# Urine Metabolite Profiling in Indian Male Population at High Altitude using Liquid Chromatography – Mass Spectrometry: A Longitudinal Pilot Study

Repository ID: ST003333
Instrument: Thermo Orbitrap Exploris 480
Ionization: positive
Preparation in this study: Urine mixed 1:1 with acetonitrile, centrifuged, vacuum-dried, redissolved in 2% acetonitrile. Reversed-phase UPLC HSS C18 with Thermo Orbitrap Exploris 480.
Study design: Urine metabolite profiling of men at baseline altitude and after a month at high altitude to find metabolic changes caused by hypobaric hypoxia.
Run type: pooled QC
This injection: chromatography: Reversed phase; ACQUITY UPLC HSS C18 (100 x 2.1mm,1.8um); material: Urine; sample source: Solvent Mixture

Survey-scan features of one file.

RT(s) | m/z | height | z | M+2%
333 | 407.258 | 5.1e6 | 1 | -
333 | 622.293 | 4.4e6 | - | -
333 | 250.111 | 3.5e6 | - | -
333 | 383.171 | 3.5e6 | 1 | -
333 | 423.164 | 3.2e6 | - | -
333 | 324.181 | 2.9e6 | 1 | -
333 | 341.135 | 2.8e6 | - | -
333 | 362.201 | 2.7e6 | - | -
333 | 262.129 | 2.6e6 | - | -
333 | 163.112 | 2.2e6 | - | -
333 | 379.161 | 2.1e6 | - | -
333 | 225.149 | 1.8e6 | - | -
334 | 388.125 | 9.5e6 | 1 | -
334 | 149.096 | 7.0e6 | - | -
334 | 378.177 | 4.7e6 | 1 | -
334 | 277.119 | 3.6e6 | - | -
334 | 316.176 | 2.9e6 | - | -
334 | 332.153 | 2.3e6 | 1 | -
334 | 244.097 | 2.2e6 | - | -
334 | 326.172 | 2.0e6 | - | -
334 | 249.116 | 2.0e6 | - | -
334 | 335.171 | 2.0e6 | - | -
334 | 183.066 | 1.7e6 | - | -
334 | 371.098 | 1.7e6 | - | -
335 | 167.107 | 1.1e7 | - | -
335 | 347.125 | 1.0e7 | - | -
335 | 344.171 | 1.0e7 | 1 | -
335 | 328.103 | 9.0e6 | 1 | -
335 | 152.071 | 8.0e6 | - | -
335 | 119.049 | 6.7e6 | - | -
335 | 194.082 | 6.4e6 | 1 | -
335 | 339.167 | 6.2e6 | - | -
335 | 368.156 | 5.1e6 | - | -
335 | 348.129 | 4.2e6 | - | -
335 | 260.059 | 3.7e6 | - | -
335 | 195.066 | 3.7e6 | - | -
335 | 251.085 | 3.5e6 | - | -
335 | 294.145 | 3.3e6 | - | -
335 | 304.122 | 3.1e6 | - | -
335 | 554.224 | 2.6e6 | - | -
335 | 458.578 | 2.6e6 | 3 | -
335 | 325.140 | 2.4e6 | - | -
335 | 431.131 | 2.2e6 | - | -
335 | 234.059 | 2.0e6 | - | -
335 | 360.112 | 1.9e6 | - | -
335 | 448.146 | 1.7e6 | - | -
336 | 416.214 | 1.3e7 | - | -
336 | 116.071 | 1.2e7 | - | -
336 | 346.223 | 1.0e7 | 1 | -
336 | 374.200 | 1.0e7 | 1 | -
336 | 241.108 | 5.2e6 | 1 | -
336 | 235.170 | 4.1e6 | - | -
336 | 200.107 | 3.9e6 | - | -
336 | 247.112 | 3.8e6 | - | -
336 | 327.156 | 3.4e6 | - | -
336 | 217.159 | 3.4e6 | - | -
336 | 394.172 | 3.3e6 | - | -
336 | 195.102 | 3.1e6 | - | -
336 | 360.202 | 3.0e6 | - | -
336 | 119.086 | 2.9e6 | - | -
336 | 276.145 | 2.7e6 | - | -
336 | 356.190 | 2.4e6 | - | -
336 | 328.197 | 2.4e6 | - | -
336 | 421.169 | 2.1e6 | - | -
336 | 333.148 | 1.9e6 | - | -
336 | 297.089 | 1.8e6 | - | -
337 | 420.151 | 7.6e6 | 1 | -
337 | 462.234 | 7.1e6 | - | -
337 | 248.165 | 6.7e6 | - | -
337 | 427.197 | 6.2e6 | - | -
337 | 420.187 | 6.1e6 | - | -
337 | 145.029 | 5.2e6 | - | -
337 | 390.177 | 4.4e6 | - | -
337 | 233.154 | 4.3e6 | - | -
337 | 147.081 | 3.8e6 | - | -
337 | 222.113 | 3.8e6 | - | -
337 | 181.086 | 3.7e6 | - | -
337 | 320.117 | 3.0e6 | - | -
337 | 186.055 | 3.0e6 | - | -
337 | 195.113 | 2.3e6 | - | -
337 | 286.165 | 1.8e6 | - | -
337 | 149.060 | 1.7e6 | - | -
337 | 305.160 | 1.7e6 | - | -
337 | 215.143 | 1.7e6 | - | -
338 | 404.156 | 8.7e6 | - | -
338 | 239.140 | 6.2e6 | 1 | -
338 | 358.150 | 3.7e6 | - | -
338 | 362.218 | 2.8e6 | - | -
338 | 312.181 | 2.7e6 | - | -
338 | 403.161 | 2.5e6 | - | -
339 | 390.140 | 1.6e7 | 1 | -
339 | 304.212 | 1.1e7 | 1 | -
339 | 416.156 | 1.1e7 | 1 | -
339 | 322.133 | 5.1e6 | - | -
339 | 346.198 | 4.2e6 | 1 | -
339 | 459.162 | 4.0e6 | - | -
339 | 197.081 | 3.7e6 | - | -
339 | 179.071 | 2.9e6 | - | -
339 | 433.146 | 2.5e6 | - | -
340 | 245.150 | 1.4e7 | 1 | -
340 | 317.171 | 1.3e7 | 1 | -
340 | 328.213 | 8.8e6 | 1 | -
340 | 403.197 | 6.1e6 | 1 | -
340 | 169.170 | 4.3e6 | - | -
340 | 329.171 | 3.9e6 | 1 | 17
340 | 297.181 | 3.6e6 | - | -
340 | 223.097 | 3.3e6 | - | -
340 | 352.161 | 2.6e6 | - | -
340 | 334.169 | 1.9e6 | - | -
340 | 352.143 | 1.8e6 | - | -
340 | 461.143 | 1.8e6 | - | -
341 | 301.086 | 9.7e6 | - | -
341 | 160.134 | 8.1e6 | - | -
341 | 350.088 | 5.4e6 | 1 | -
341 | 251.140 | 4.5e6 | - | -
341 | 114.128 | 3.4e6 | - | -
341 | 267.135 | 3.4e6 | - | -
341 | 280.155 | 2.9e6 | - | -
341 | 295.166 | 2.0e6 | - | -
341 | 474.198 | 1.8e6 | - | -
342 | 361.150 | 1.7e7 | 1 | -
342 | 379.161 | 8.0e6 | - | -
342 | 174.113 | 4.9e6 | - | -
342 | 128.107 | 4.5e6 | - | -
342 | 327.156 | 3.5e6 | - | -
342 | 300.181 | 3.3e6 | 1 | -
342 | 323.110 | 3.2e6 | - | -
342 | 306.065 | 3.1e6 | - | -
342 | 401.143 | 2.9e6 | - | -
342 | 156.102 | 2.0e6 | - | -
342 | 175.123 | 2.0e6 | - | -
342 | 219.113 | 1.8e6 | - | -
342 | 319.127 | 1.7e6 | - | -
343 | 341.172 | 1.4e7 | 1 | -
343 | 343.140 | 6.7e6 | - | -
343 | 211.133 | 5.5e6 | 1 | -
343 | 168.102 | 4.9e6 | - | -
343 | 203.128 | 4.6e6 | - | -
343 | 387.166 | 4.6e6 | 1 | -
343 | 237.124 | 2.8e6 | - | -
343 | 566.262 | 2.7e6 | - | -
343 | 316.122 | 2.6e6 | - | -
343 | 297.145 | 2.5e6 | - | -
344 | 278.160 | 1.6e7 | - | -
344 | 446.261 | 1.3e7 | 1 | -
344 | 225.113 | 1.1e7 | 1 | -
344 | 261.134 | 9.9e6 | 1 | -
344 | 318.138 | 8.4e6 | 1 | -
344 | 209.118 | 7.3e6 | 1 | -
344 | 283.116 | 5.8e6 | - | -
344 | 130.066 | 5.7e6 | - | -
344 | 186.113 | 5.4e6 | - | -
344 | 326.112 | 4.2e6 | - | -
344 | 287.103 | 3.6e6 | - | -
344 | 327.228 | 2.8e6 | - | -
344 | 259.100 | 2.8e6 | - | -
344 | 267.120 | 2.7e6 | - | -
344 | 286.119 | 2.7e6 | - | -
344 | 607.252 | 2.7e6 | - | -
344 | 158.060 | 2.6e6 | - | -
344 | 306.192 | 2.5e6 | - | -
344 | 290.197 | 2.3e6 | - | -
344 | 162.055 | 2.3e6 | - | -
344 | 305.127 | 2.2e6 | - | -
344 | 181.123 | 1.8e6 | - | -
345 | 433.267 | 6.4e6 | - | -
345 | 407.222 | 4.7e6 | - | -
345 | 342.192 | 3.5e6 | - | -
345 | 290.106 | 3.0e6 | - | -
345 | 478.208 | 3.0e6 | - | -
345 | 229.144 | 2.8e6 | - | -
345 | 372.203 | 2.4e6 | - | -
345 | 531.256 | 2.0e6 | - | -
345 | 451.216 | 2.0e6 | - | -
346 | 330.119 | 6.4e6 | - | -
346 | 308.153 | 4.9e6 | 1 | -
346 | 324.108 | 4.0e6 | - | -
346 | 405.177 | 3.1e6 | 1 | -
346 | 465.209 | 2.7e6 | - | -
346 | 154.087 | 2.4e6 | - | -
346 | 420.224 | 1.8e6 | - | -
346 | 358.244 | 1.8e6 | - | -
346 | 427.159 | 1.7e6 | - | -
347 | 436.182 | 8.1e6 | 1 | -
347 | 344.208 | 5.3e6 | 1 | -
347 | 369.083 | 4.5e6 | - | -
347 | 232.119 | 3.5e6 | - | -
347 | 386.146 | 3.5e6 | - | -
347 | 560.181 | 3.3e6 | 1 | -
347 | 434.167 | 3.2e6 | 1 | -
347 | 126.092 | 2.5e6 | - | -
347 | 369.119 | 2.5e6 | - | -
347 | 376.180 | 2.3e6 | - | -
347 | 193.086 | 2.2e6 | - | -
347 | 390.159 | 2.1e6 | 1 | -
347 | 401.182 | 2.1e6 | - | -
347 | 231.113 | 2.1e6 | - | -
347 | 479.188 | 1.8e6 | - | -
348 | 194.191 | 7.2e6 | - | -
348 | 418.135 | 6.4e6 | - | -
348 | 574.160 | 4.7e6 | 1 | -
348 | 340.103 | 4.3e6 | 1 | -
348 | 288.181 | 2.5e6 | - | -
348 | 261.145 | 2.5e6 | - | -
348 | 461.141 | 2.2e6 | - | -
348 | 388.125 | 2.0e6 | - | -
348 | 332.153 | 1.8e6 | - | -
348 | 225.076 | 1.8e6 | - | -
349 | 303.155 | 2.5e6 | - | -
349 | 403.161 | 1.9e6 | - | -
349 | 191.143 | 1.9e6 | - | -
349 | 434.203 | 1.8e6 | - | -
349 | 187.097 | 1.8e6 | - | -
350 | 292.158 | 1.6e7 | 1 | -
350 | 130.050 | 1.4e7 | 1 | -
350 | 228.124 | 9.8e6 | 1 | -
350 | 129.066 | 7.9e6 | - | -
350 | 267.132 | 7.6e6 | 1 | -
350 | 460.240 | 7.0e6 | - | -
350 | 227.140 | 5.0e6 | - | -
350 | 147.077 | 5.0e6 | - | -
350 | 433.183 | 3.3e6 | 1 | -
350 | 284.150 | 3.3e6 | - | -
350 | 404.156 | 2.4e6 | - | -
350 | 255.134 | 2.3e6 | - | -
350 | 259.100 | 2.1e6 | - | -
350 | 362.128 | 1.7e6 | - | -
350 | 464.250 | 5.5e6 | - | -
350 | 304.122 | 5.3e6 | - | -
350 | 248.186 | 4.0e6 | - | -
350 | 390.177 | 3.3e6 | - | -
350 | 192.066 | 3.1e6 | - | -
350 | 146.060 | 2.8e6 | - | -
350 | 380.183 | 2.2e6 | - | -
350 | 277.130 | 2.2e6 | - | -
350 | 366.203 | 1.8e6 | - | -
350 | 356.171 | 1.8e6 | - | -
351 | 388.161 | 9.1e6 | - | -
351 | 197.118 | 7.7e6 | 1 | -
351 | 380.192 | 4.1e6 | - | -
351 | 403.197 | 3.0e6 | - | -
351 | 197.081 | 2.7e6 | - | -
351 | 334.133 | 2.5e6 | - | -
351 | 230.150 | 2.4e6 | - | -
351 | 314.143 | 1.8e6 | - | -
352 | 407.222 | 9.3e6 | 1 | -
352 | 313.176 | 7.9e6 | - | -
352 | 346.223 | 6.5e6 | 1 | -
352 | 466.230 | 4.6e6 | 1 | -
352 | 436.219 | 4.2e6 | - | -
352 | 550.252 | 4.1e6 | 1 | -
352 | 194.082 | 3.9e6 | - | -
352 | 164.038 | 3.7e6 | - | -
352 | 269.139 | 3.0e6 | - | -
352 | 304.176 | 2.2e6 | - | -
352 | 233.118 | 2.2e6 | - | -
352 | 131.086 | 2.1e6 | - | -
352 | 373.114 | 1.9e6 | - | -
352 | 372.224 | 1.9e6 | - | -
352 | 327.156 | 1.8e6 | - | -
352 | 367.224 | 1.7e6 | - | -
353 | 185.118 | 1.4e7 | 1 | -
353 | 203.128 | 1.1e7 | 1 | -
353 | 281.114 | 8.6e6 | 1 | -
353 | 184.097 | 7.8e6 | 1 | -
353 | 374.200 | 6.3e6 | - | -
353 | 107.086 | 5.5e6 | - | -
353 | 109.065 | 5.4e6 | - | -
353 | 121.101 | 5.0e6 | - | -
353 | 430.227 | 3.9e6 | 1 | -
353 | 189.091 | 3.7e6 | - | -
353 | 448.237 | 2.8e6 | 1 | -
353 | 262.111 | 2.7e6 | - | -
353 | 179.107 | 2.6e6 | - | -
353 | 439.220 | 2.5e6 | - | -
353 | 451.164 | 2.4e6 | - | -
353 | 443.196 | 2.2e6 | - | -
353 | 262.148 | 2.0e6 | - | -
353 | 244.118 | 2.0e6 | - | -
353 | 257.139 | 1.9e6 | - | -
353 | 352.103 | 1.8e6 | - | -
354 | 225.113 | 1.5e7 | 1 | -
354 | 258.170 | 6.4e6 | - | -
354 | 207.102 | 6.0e6 | 1 | -
354 | 306.192 | 5.6e6 | - | -
354 | 238.108 | 4.1e6 | - | -
354 | 211.144 | 2.2e6 | - | -
354 | 232.155 | 2.2e6 | - | -
354 | 306.138 | 1.7e6 | - | -
355 | 278.160 | 1.3e7 | - | -
355 | 390.140 | 7.5e6 | 1 | -
355 | 428.211 | 7.5e6 | 1 | 7
355 | 409.187 | 6.5e6 | - | -
355 | 322.132 | 6.4e6 | - | -
355 | 296.150 | 6.1e6 | 1 | 34
355 | 227.128 | 6.0e6 | 1 | -
355 | 462.234 | 5.9e6 | 1 | -
355 | 229.144 | 5.7e6 | - | -
355 | 446.222 | 4.8e6 | - | -
355 | 427.197 | 4.8e6 | - | -
355 | 247.154 | 4.5e6 | - | -
355 | 210.076 | 2.1e6 | - | -
355 | 118.086 | 2.1e6 | - | -
355 | 354.177 | 1.7e6 | - | -
356 | 199.097 | 1.6e7 | 1 | -
356 | 297.145 | 1.4e7 | 1 | 5
356 | 490.287 | 1.4e7 | 1 | -
356 | 280.122 | 9.6e6 | - | -
356 | 232.118 | 5.5e6 | - | -
356 | 239.089 | 5.5e6 | - | -
356 | 302.150 | 5.3e6 | - | -
356 | 616.226 | 4.6e6 | 1 | -
356 | 248.092 | 3.6e6 | - | -
356 | 330.138 | 3.6e6 | 1 | -
356 | 141.091 | 3.3e6 | - | -
356 | 217.107 | 3.1e6 | - | -
356 | 155.071 | 2.9e6 | - | -
356 | 123.081 | 2.9e6 | - | -
356 | 447.224 | 2.5e6 | - | -
356 | 214.108 | 2.2e6 | - | -
356 | 372.185 | 1.9e6 | 1 | -
356 | 249.116 | 1.7e6 | - | -
357 | 318.228 | 9.9e6 | 1 | -
357 | 251.103 | 4.5e6 | - | -
357 | 236.092 | 2.3e6 | - | -
357 | 148.061 | 1.9e6 | - | -
358 | 172.097 | 9.4e6 | - | -
358 | 265.111 | 8.4e6 | 1 | -
358 | 440.102 | 7.8e6 | - | -
358 | 431.098 | 7.3e6 | 1 | -
358 | 323.124 | 3.9e6 | - | -
358 | 315.192 | 3.8e6 | - | -
358 | 320.153 | 3.1e6 | - | -
358 | 388.143 | 2.4e6 | - | -
358 | 314.118 | 2.3e6 | - | -
358 | 180.102 | 2.1e6 | - | -
358 | 374.218 | 1.8e6 | - | -
359 | 356.190 | 1.6e7 | 1 | 6
359 | 374.200 | 1.3e7 | 1 | 5
359 | 247.100 | 1.3e7 | 1 | 28
359 | 235.170 | 9.3e6 | 1 | -
359 | 217.159 | 6.9e6 | 1 | -
359 | 314.197 | 4.4e6 | - | -
359 | 354.192 | 3.4e6 | - | -
359 | 208.097 | 3.2e6 | - | -
359 | 401.182 | 3.1e6 | 1 | -
359 | 223.095 | 2.9e6 | - | -
359 | 360.193 | 2.1e6 | - | -
359 | 130.065 | 1.9e6 | - | -
359 | 289.122 | 1.8e6 | - | -
360 | 201.113 | 1.2e7 | 1 | -
360 | 520.240 | 8.3e6 | 1 | -
360 | 230.074 | 7.8e6 | - | -
360 | 503.213 | 7.3e6 | - | -
360 | 431.192 | 6.9e6 | 1 | -
360 | 155.107 | 5.1e6 | - | -
360 | 327.181 | 4.0e6 | - | -
360 | 279.135 | 3.3e6 | - | -
360 | 232.071 | 2.9e6 | - | -
360 | 418.172 | 2.8e6 | - | -
360 | 448.182 | 2.2e6 | - | -
360 | 402.271 | 1.7e6 | - | -
361 | 394.172 | 7.1e6 | 1 | -
361 | 504.266 | 6.6e6 | - | -
361 | 338.088 | 5.4e6 | - | -
361 | 355.114 | 5.2e6 | - | -
361 | 254.103 | 5.0e6 | 1 | -
361 | 118.065 | 3.9e6 | - | -
361 | 360.070 | 3.5e6 | - | -
361 | 489.235 | 2.5e6 | - | -
361 | 144.045 | 2.4e6 | - | -
361 | 147.044 | 2.3e6 | - | -
361 | 338.197 | 2.1e6 | - | -
361 | 382.133 | 2.0e6 | - | -
361 | 310.165 | 1.8e6 | - | -
361 | 422.239 | 1.8e6 | - | -
361 | 400.143 | 1.7e6 | - | -
362 | 186.113 | 1.2e7 | 1 | -
362 | 300.091 | 6.4e6 | 1 | -
362 | 478.229 | 3.3e6 | 1 | -
362 | 251.128 | 3.1e6 | - | -
362 | 292.158 | 2.1e6 | - | -
362 | 161.060 | 1.7e6 | - | -
363 | 329.171 | 1.2e7 | 1 | 5
363 | 202.087 | 1.1e7 | 1 | -
363 | 196.061 | 6.9e6 | - | -
363 | 388.180 | 6.5e6 | 1 | -
363 | 344.207 | 6.2e6 | 1 | -
363 | 574.160 | 3.6e6 | - | -
363 | 121.029 | 3.1e6 | - | -
363 | 107.049 | 2.7e6 | - | -
363 | 174.113 | 2.0e6 | - | -
363 | 393.239 | 2.0e6 | - | -
364 | 216.160 | 1.0e7 | 1 | -
364 | 431.222 | 9.2e6 | 1 | -
364 | 390.140 | 7.7e6 | - | -
364 | 204.069 | 6.6e6 | - | -
364 | 350.088 | 4.9e6 | - | -
364 | 162.059 | 4.6e6 | - | -
364 | 179.071 | 3.6e6 | - | -
